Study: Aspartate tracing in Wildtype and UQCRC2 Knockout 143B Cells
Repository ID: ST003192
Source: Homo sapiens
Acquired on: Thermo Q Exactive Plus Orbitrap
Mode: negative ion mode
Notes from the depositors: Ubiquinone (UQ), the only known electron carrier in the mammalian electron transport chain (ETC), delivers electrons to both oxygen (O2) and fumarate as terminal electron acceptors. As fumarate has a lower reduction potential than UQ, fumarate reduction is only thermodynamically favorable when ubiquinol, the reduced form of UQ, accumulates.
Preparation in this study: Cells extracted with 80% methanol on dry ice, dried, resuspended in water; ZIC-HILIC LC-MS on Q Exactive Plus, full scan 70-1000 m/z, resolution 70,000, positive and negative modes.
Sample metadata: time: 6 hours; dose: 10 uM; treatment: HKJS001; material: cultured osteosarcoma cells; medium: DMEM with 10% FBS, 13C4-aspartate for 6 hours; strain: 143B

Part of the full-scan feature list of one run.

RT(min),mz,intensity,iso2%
2.41,113.096,2.3e4,-
2.41,215.164,2.3e4,-
2.44,121.039,2.3e5,-
2.44,180.032,8.4e4,-
2.44,157.115,7.5e4,-
2.44,114.935,6.6e4,-
2.44,150.001,6.3e4,-
2.44,241.119,5.5e4,-
2.44,125.898,5.3e4,-
2.44,184.097,3.6e4,-
2.44,99.924,3.6e4,-
2.44,98.948,3.1e4,-
2.44,195.102,2.9e4,-
2.44,186.084,2.7e4,-
2.46,108.020,4.6e4,-
2.46,792.539,4.1e4,-
2.46,156.138,3.4e4,-
2.46,93.030,3.1e4,-
2.46,187.060,2.9e4,-
2.49,157.116,7.8e4,-
2.49,152.034,2.9e4,-
2.51,138.018,8.5e4,-
2.51,157.129,7.2e4,-
2.51,169.833,3.7e4,-
2.51,79.956,2.4e4,-
2.53,144.073,3.1e4,-
2.56,83.024,2.5e5,-
2.56,132.055,1.7e5,-
2.56,120.055,7.4e4,-
2.56,114.935,6.6e4,-
2.56,92.024,6.0e4,-
2.56,121.051,5.1e4,-
2.56,97.039,3.0e4,-
2.56,139.039,2.8e4,-
2.56,149.008,2.7e4,-
2.56,105.033,2.7e4,-
2.56,128.070,2.5e4,-
2.56,112.998,2.4e4,-
2.58,115.039,2.4e5,-
2.58,157.116,7.3e4,-
